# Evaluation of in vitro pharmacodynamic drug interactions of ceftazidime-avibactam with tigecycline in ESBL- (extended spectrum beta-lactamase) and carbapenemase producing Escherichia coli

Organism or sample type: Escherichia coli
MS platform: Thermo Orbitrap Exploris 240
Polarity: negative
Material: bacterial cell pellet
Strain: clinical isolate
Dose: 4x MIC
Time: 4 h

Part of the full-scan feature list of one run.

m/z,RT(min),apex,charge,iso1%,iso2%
179.0383,4.48,1.1e5,-,-,-
61.0183,4.49,2.0e6,-,-,-
130.0875,4.50,8.7e5,-,-,-
87.0088,4.50,3.4e5,-,-,-
155.0020,4.51,3.2e5,-,-,-
261.1246,4.52,2.0e6,1,14,-
106.0412,4.55,1.8e6,1,4,-
65.0146,4.55,4.9e5,-,-,-
145.0521,4.55,1.2e5,-,-,-
132.0569,4.55,1.1e5,-,-,-
107.0364,4.55,1.0e5,-,-,-
171.0679,4.55,8.6e4,-,-,-
136.8634,4.56,1.1e5,-,-,-
259.0759,4.57,4.2e5,-,-,-
61.0181,4.60,2.2e6,-,-,-
137.1046,4.60,1.7e6,-,-,-
179.0383,4.60,1.1e5,-,-,-
132.8680,4.63,4.8e5,-,-,-
170.8334,4.63,3.4e5,-,-,-
168.8365,4.63,2.0e5,-,-,-
172.8302,4.63,1.6e5,1,11,18
146.9661,4.64,1.4e6,-,-,-
61.0182,4.65,2.2e6,-,-,-
61.0182,4.67,2.0e6,-,-,-
195.8554,4.67,9.9e4,-,-,-
197.8524,4.69,1.2e5,1,10,-
180.9238,4.70,1.2e5,-,-,-
150.0423,4.74,2.5e5,-,-,-
146.9661,4.75,1.7e6,-,-,-
130.0875,4.75,1.2e6,-,-,-
132.8680,4.75,5.7e5,-,-,-
61.0182,4.76,2.2e6,-,-,-
115.0402,4.76,3.1e5,-,-,-
136.8634,4.76,1.5e5,-,-,-
137.1047,4.78,2.2e6,-,-,-
106.0412,4.78,8.3e5,-,-,-
73.0296,4.78,8.0e5,-,-,-
65.0146,4.78,3.8e5,-,-,-
124.0518,4.78,9.8e4,-,-,-
61.0181,4.81,2.1e6,-,-,-
115.0402,4.82,3.6e5,1,6,-
170.0867,4.82,1.5e5,-,-,-
61.0182,4.83,2.2e6,-,-,-
73.0296,4.83,8.9e5,1,4,-
134.8651,4.83,3.5e5,-,-,-
103.0402,4.84,2.1e5,-,-,-
179.0383,4.84,1.1e5,-,-,-
150.0423,4.85,1.4e6,-,-,-
134.8663,4.86,2.1e5,-,-,-
106.0412,4.87,7.7e5,-,-,-
355.1881,4.88,1.1e5,-,-,-
151.0457,4.88,8.9e4,-,-,-
201.1247,4.89,1.4e5,-,-,-
359.0977,4.89,8.8e4,-,-,-
73.0296,4.90,8.4e5,-,-,-
170.0625,4.90,1.9e5,-,-,-
268.1781,4.90,1.8e5,-,-,-
343.1237,4.90,1.5e5,-,-,-
133.9919,4.90,9.2e4,-,-,-
241.1196,4.91,2.6e5,1,15,-
170.1228,4.91,1.9e5,-,-,-
170.0869,4.92,2.8e5,-,-,-
249.0494,4.92,1.2e5,-,-,-
132.8680,4.93,6.5e5,-,-,-
357.1533,4.93,2.0e5,-,-,-
170.0841,4.93,9.8e4,-,-,-
373.1273,4.94,1.4e5,-,-,-
346.0543,4.94,1.1e5,-,-,-
344.0575,4.95,2.0e5,-,-,-
171.0891,4.95,1.7e5,-,-,-
136.8634,4.95,1.6e5,-,-,-
312.1038,4.95,1.4e5,1,20,-
169.0887,4.96,1.5e6,-,-,-
252.0951,4.96,5.8e5,1,7,-
363.1735,4.96,4.9e5,1,7,-
255.0696,4.96,4.0e5,-,-,-
356.1721,4.96,3.6e5,1,20,-
376.1536,4.96,2.5e5,1,14,7
279.1352,4.96,1.6e5,-,-,-
246.0749,4.96,1.6e5,-,-,-
153.0655,4.97,1.3e6,-,-,-
165.0753,4.97,8.7e5,-,-,-
379.1475,4.97,2.5e5,-,-,-
328.0815,4.97,1.1e5,-,-,-
268.0690,4.98,2.3e5,-,-,-
346.0273,4.98,1.8e5,-,-,-
278.0007,4.98,1.2e5,-,-,-
235.1090,4.98,1.0e5,1,22,-
227.1039,4.99,1.4e6,1,11,2
305.9559,4.99,1.7e5,-,-,-
136.8633,4.99,1.3e5,-,-,-
228.0507,4.99,9.5e4,-,-,-
290.0996,5.00,3.5e5,1,15,-
170.0881,5.00,2.2e5,-,-,-
303.9589,5.00,1.5e5,-,-,-
307.9534,5.00,9.0e4,-,-,-
445.1765,5.00,8.8e4,-,-,-
170.0624,5.01,1.8e5,1,20,-
60.0192,5.01,1.1e5,-,-,-
170.0989,5.01,9.8e4,-,-,-
170.0973,5.02,2.1e5,-,-,-
61.0182,5.03,2.1e6,-,-,-
61.0182,5.05,2.2e6,-,-,-
106.0412,5.07,3.7e5,-,-,-
330.1860,5.07,1.2e5,-,-,-
243.0624,5.12,2.1e5,1,12,-
73.0296,5.13,7.9e5,-,-,-
136.1014,5.13,4.8e5,-,-,-
221.8008,5.13,1.2e5,-,-,-
168.8365,5.14,4.6e5,-,-,-
132.8680,5.18,5.1e5,-,-,-
223.7986,5.19,1.3e5,-,-,-
253.2175,5.20,3.2e5,-,-,-
313.1725,5.20,1.2e5,-,-,-
137.1261,5.20,9.2e4,-,-,-
231.1352,5.21,7.4e5,1,11,-
219.1078,5.21,6.7e5,1,3,-
212.0907,5.21,4.1e5,-,-,-
235.0818,5.21,2.6e5,-,-,-
297.1985,5.21,1.9e5,-,-,-
336.1489,5.21,1.2e5,-,-,-
136.1014,5.22,8.5e5,-,-,-
290.1814,5.22,2.3e5,1,9,-
235.9538,5.22,1.3e5,-,-,-
215.0652,5.22,1.2e5,-,-,-
343.1662,5.23,2.0e5,-,-,-
228.0646,5.23,1.4e5,-,-,-
306.1553,5.23,1.4e5,-,-,-
272.0992,5.23,1.2e5,1,14,-
313.9312,5.24,1.1e5,-,-,-
350.1903,5.24,9.3e4,-,-,-
357.2075,5.24,8.5e4,-,-,-
61.0182,5.26,2.2e6,-,-,-
137.1271,5.26,1.0e5,-,-,-
106.0412,5.27,4.8e5,-,-,-
179.0384,5.27,1.2e5,-,-,-
137.0833,5.27,9.3e4,-,-,-
61.0183,5.28,2.1e6,-,-,-
168.8365,5.28,7.4e5,-,-,-
209.9493,5.29,1.5e5,-,-,-
213.0883,5.30,9.8e4,-,-,-
267.2332,5.32,2.4e5,-,-,-
61.0181,5.33,2.1e6,-,-,-
61.0182,5.34,2.2e6,-,-,-
73.0296,5.34,6.8e5,-,-,-
156.9911,5.35,4.2e5,-,-,-
61.0181,5.39,2.1e6,-,-,-
261.1246,5.39,8.5e4,1,19,-
156.9911,5.40,4.5e5,-,-,-
201.8484,5.40,1.4e5,-,-,-
106.0412,5.43,2.9e5,-,-,-
197.8524,5.44,8.4e5,-,-,-
195.8554,5.44,6.9e5,-,-,-
274.0934,5.49,1.5e5,-,-,-
130.0875,5.50,2.2e6,-,-,-
83.0252,5.50,3.3e5,-,-,-
65.0146,5.50,2.2e5,-,-,-
106.0412,5.50,2.1e5,-,-,-
61.0182,5.51,2.1e6,-,-,-
89.0245,5.51,2.8e5,-,-,-
337.0894,5.51,1.0e5,-,-,-
227.1403,5.53,2.1e6,1,11,1
61.0182,5.55,2.1e6,-,-,-
199.8514,5.56,1.4e5,-,-,-
179.0383,5.56,1.1e5,-,-,-
259.0759,5.57,9.7e4,-,-,-
156.9911,5.58,4.7e5,-,-,-
199.8494,5.59,2.0e5,-,-,-
172.8322,5.59,1.5e5,-,-,-
61.0182,5.60,2.1e6,-,-,-
73.0296,5.61,5.9e5,-,-,-
61.0182,5.64,2.1e6,-,-,-
136.1015,5.66,6.0e5,-,-,-
295.0939,5.67,1.5e5,1,8,-
297.1985,5.67,1.5e5,-,-,-
343.1662,5.67,1.5e5,-,-,-
290.1813,5.67,9.5e4,-,-,-
313.1725,5.67,8.9e4,-,-,-
235.0817,5.68,2.9e5,-,-,-
61.0182,5.69,2.1e6,-,-,-
219.1078,5.69,7.0e5,1,3,-
136.1014,5.69,6.2e5,-,-,-
201.1247,5.69,1.5e5,1,12,-
279.1163,5.70,2.3e5,-,-,-
174.8274,5.70,1.1e5,-,-,-
272.9685,5.70,9.4e4,-,-,-
270.9716,5.70,8.7e4,-,-,-
170.8335,5.71,1.2e6,-,-,-
168.8365,5.71,7.9e5,-,-,-
172.8304,5.71,5.6e5,-,-,-
174.8293,5.71,2.4e5,-,-,-
136.1077,5.71,1.4e5,1,14,-
222.0823,5.72,2.3e5,-,-,-
162.9401,5.74,8.9e4,-,-,-
61.0182,5.75,2.1e6,-,-,-
136.8634,5.75,1.4e5,-,-,-
61.0182,5.77,2.1e6,-,-,-
140.9943,5.79,1.3e5,-,-,-
176.0930,5.81,5.9e5,-,-,-
106.0412,5.81,1.7e5,-,-,-
179.0383,5.81,9.7e4,-,-,-
225.0883,5.84,2.6e5,1,12,-
249.0916,5.84,2.5e5,1,12,6
182.9217,5.84,8.7e4,-,-,-
201.0257,5.85,1.8e6,-,-,-
154.0578,5.85,6.1e5,-,-,-
180.9238,5.85,2.3e5,-,-,-
176.0930,5.86,9.3e5,-,-,-
132.8680,5.86,5.9e5,-,-,-
283.0288,5.88,8.6e4,-,-,-
61.0182,5.89,2.1e6,-,-,-
217.1195,5.89,1.5e6,-,-,-
154.0578,5.90,8.8e5,-,-,-
203.0829,5.90,1.0e5,-,-,-
187.0101,5.90,1.0e5,-,-,-
61.0182,5.91,2.1e6,-,-,-
141.0171,5.91,1.9e6,-,-,-
136.8634,5.91,1.5e5,-,-,-
234.9760,5.92,2.2e5,-,-,-
179.0384,5.93,9.5e4,-,-,-
147.0665,5.93,8.9e4,-,-,-
217.1196,5.94,2.0e6,-,-,-
154.0578,5.94,1.2e6,-,-,-
176.0930,5.95,1.3e6,-,-,-
156.9911,5.98,5.7e5,-,-,-
176.0930,5.99,1.5e6,1,6,1
227.1040,5.99,2.3e5,1,12,-
203.0233,6.00,2.5e5,1,10,-
102.0562,6.00,1.5e5,-,-,-
202.0265,6.01,2.1e5,1,19,12
302.1625,6.02,1.5e5,1,19,-
61.0183,6.03,2.1e6,-,-,-
217.1195,6.03,2.0e6,1,9,-
187.1090,6.03,1.8e6,1,8,1
217.0032,6.03,1.3e6,1,7,1
213.1247,6.03,6.4e5,1,11,-
136.8634,6.03,1.5e5,-,-,-
360.1194,6.03,1.4e5,-,-,-
133.0508,6.03,8.5e4,-,-,-
141.0171,6.04,2.0e6,-,-,-
201.0257,6.04,1.9e6,-,-,-
245.0967,6.04,2.5e5,1,10,-
292.0927,6.04,9.8e4,-,-,-
148.0440,6.05,5.1e5,-,-,-
61.0182,6.06,2.1e6,-,-,-
244.9655,6.07,1.4e5,-,-,-
202.0292,6.08,1.2e5,-,-,-
61.0183,6.09,2.0e6,-,-,-
80.9169,6.10,4.9e5,-,-,-
236.9715,6.10,9.6e4,-,-,-
78.9190,6.11,5.7e5,-,-,-
130.0875,6.11,5.2e5,-,-,-
212.7860,6.12,1.1e6,-,-,-
168.8365,6.12,1.1e6,-,-,-
73.0296,6.13,4.9e5,-,-,-
78.9190,6.14,7.2e5,-,-,-
258.7331,6.15,2.0e6,1,3,-
256.7355,6.15,7.8e5,-,-,-
222.7650,6.15,7.7e5,-,-,-
80.9169,6.15,7.1e5,-,-,-
241.8024,6.15,6.4e5,-,-,-
224.7631,6.15,5.7e5,-,-,-
243.7999,6.15,5.0e5,1,7,33
304.6805,6.15,4.1e5,1,8,82
264.7265,6.15,3.8e5,-,-,-
302.6828,6.15,3.7e5,-,-,-
220.7670,6.15,3.2e5,-,-,-
169.8498,6.15,2.0e5,-,-,-
285.7522,6.15,1.9e5,-,-,-
287.7499,6.15,1.8e5,1,9,65
163.8967,6.15,1.6e5,-,-,-
308.6763,6.15,1.4e5,-,-,-
167.8518,6.15,1.4e5,-,-,-
226.7612,6.15,1.3e5,-,-,-
379.8194,6.15,1.2e5,-,-,-
300.6849,6.15,1.2e5,-,-,-
283.7543,6.15,9.4e4,-,-,-
212.7860,6.16,1.6e6,-,-,-
218.7784,6.16,8.8e5,1,12,37
239.8049,6.16,4.1e5,-,-,-
335.8695,6.16,2.7e5,1,10,-
165.8947,6.16,1.6e5,-,-,-
377.8219,6.16,1.2e5,-,-,-
235.9739,6.17,3.5e5,-,-,-
180.8132,6.17,2.4e5,-,-,-
331.8744,6.17,1.9e5,-,-,-
176.8263,6.17,1.2e5,-,-,-
61.0182,6.19,2.2e6,-,-,-
178.8156,6.19,7.7e5,-,-,-
176.8176,6.19,5.3e5,-,-,-
333.8719,6.19,3.7e5,-,-,-
254.1625,6.19,1.3e5,1,16,-
327.8579,6.19,9.0e4,-,-,-
329.8556,6.19,8.7e4,-,-,-
282.0846,6.20,1.3e6,1,10,-
337.8675,6.20,1.1e5,-,-,-
153.0545,6.21,2.5e5,-,-,-
242.9667,6.21,2.0e5,-,-,-
345.0806,6.23,1.4e5,-,-,-
179.0384,6.23,1.1e5,-,-,-
132.8681,6.24,4.8e5,-,-,-
240.9699,6.24,3.2e5,-,-,-
291.0989,6.24,1.8e5,1,19,-
201.1247,6.24,1.2e5,1,13,-
61.0183,6.25,2.0e6,-,-,-
291.9192,6.25,4.6e5,-,-,-
153.0545,6.25,3.5e5,-,-,-
356.1722,6.25,1.7e5,1,22,-
153.0608,6.25,1.4e5,-,-,-
230.0470,6.25,1.2e5,-,-,-
212.0165,6.25,1.2e5,-,-,-
233.0216,6.25,9.4e4,-,-,-
148.0440,6.26,1.9e6,1,5,4
156.0536,6.26,3.9e5,-,-,-
239.0354,6.26,3.8e5,-,-,-
331.1048,6.26,2.2e5,-,-,-
252.0349,6.26,2.1e5,-,-,-
312.0470,6.26,1.4e5,-,-,-
285.9055,6.26,1.1e5,-,-,-
162.9402,6.26,9.6e4,-,-,-
346.0274,6.26,9.5e4,-,-,-
172.8322,6.27,3.2e5,-,-,-
347.0789,6.27,1.2e5,-,-,-
235.9538,6.27,1.2e5,-,-,-
325.0910,6.28,9.4e4,-,-,-
289.9217,6.29,9.7e5,1,9,-
287.9247,6.29,7.7e5,-,-,-
236.0609,6.29,4.8e5,-,-,-
283.9079,6.29,2.3e5,-,-,-
281.9109,6.29,1.8e5,-,-,-
136.8634,6.29,1.5e5,-,-,-
218.1036,6.30,7.9e5,1,12,-
132.8681,6.30,6.2e5,-,-,-
281.0993,6.30,2.9e5,1,10,-
293.9174,6.30,1.9e5,-,-,-
296.0694,6.30,1.5e5,1,22,-
179.0384,6.33,1.1e5,-,-,-
141.0171,6.34,2.0e6,-,-,-
137.1047,6.35,9.5e5,-,-,-
89.0245,6.37,2.2e6,-,-,-
61.0183,6.37,2.0e6,-,-,-
171.8345,6.38,2.8e5,-,-,-
198.8534,6.38,9.1e4,-,-,-
61.0182,6.39,2.1e6,-,-,-
141.0171,6.40,2.2e6,-,-,-
89.0245,6.40,1.9e6,-,-,-
198.8534,6.41,9.3e4,-,-,-
137.1047,6.42,7.9e5,-,-,-
156.9911,6.42,6.1e5,-,-,-
73.0296,6.42,5.0e5,-,-,-
195.8555,6.46,1.4e6,-,-,-
171.8345,6.46,3.4e5,-,-,-
197.8524,6.47,1.7e6,1,6,14
174.8292,6.47,1.2e6,-,-,-
201.8485,6.47,2.9e5,-,-,-
252.1469,6.48,1.5e5,1,12,-
89.0245,6.49,1.7e6,-,-,-
175.8286,6.49,9.5e4,-,-,-
176.8264,6.50,4.3e5,-,-,-
199.8495,6.50,4.2e5,1,16,-
173.8315,6.50,3.0e5,-,-,-
328.0457,6.50,9.8e4,1,16,-
132.8681,6.51,4.5e5,-,-,-
174.8274,6.52,4.1e5,-,-,-
121.0887,6.52,2.9e5,-,-,-
141.0172,6.54,2.2e6,-,-,-
173.8315,6.54,2.7e5,1,17,-
170.8363,6.56,1.4e5,-,-,-
245.0968,6.56,1.1e5,-,-,-
156.9912,6.57,5.5e5,-,-,-
132.8682,6.57,3.7e5,-,-,-
187.1091,6.58,4.5e5,1,10,-
127.0015,6.58,1.8e5,-,-,-
136.8634,6.58,1.2e5,-,-,-
61.0182,6.60,2.1e6,-,-,-
73.0296,6.60,5.3e5,-,-,-
106.0412,6.61,2.0e5,-,-,-
217.1196,6.63,4.9e5,1,10,-
89.0245,6.65,1.2e6,-,-,-
61.0183,6.66,2.0e6,-,-,-
146.9662,6.68,1.9e6,-,-,-
89.0245,6.69,1.1e6,-,-,-
61.0182,6.71,2.1e6,-,-,-
121.0886,6.71,1.6e6,-,-,-
61.0182,6.73,2.0e6,-,-,-
179.0384,6.76,9.7e4,-,-,-
61.0182,6.77,2.0e6,-,-,-
89.0245,6.77,9.6e5,-,-,-
288.1932,6.77,6.8e5,1,13,-
264.1487,6.78,4.5e5,1,13,36
291.1677,6.78,3.4e5,1,11,-
228.1719,6.78,8.8e4,-,-,-
209.9493,6.82,1.4e5,-,-,-
203.0918,6.84,2.7e5,-,-,-
252.1469,6.85,1.4e5,1,11,-
213.1247,6.87,1.9e6,1,10,-
172.8322,6.87,2.3e5,-,-,-
199.0727,6.87,1.1e5,-,-,-
198.0750,6.88,1.5e5,1,9,-
120.0853,6.89,3.6e5,-,-,-
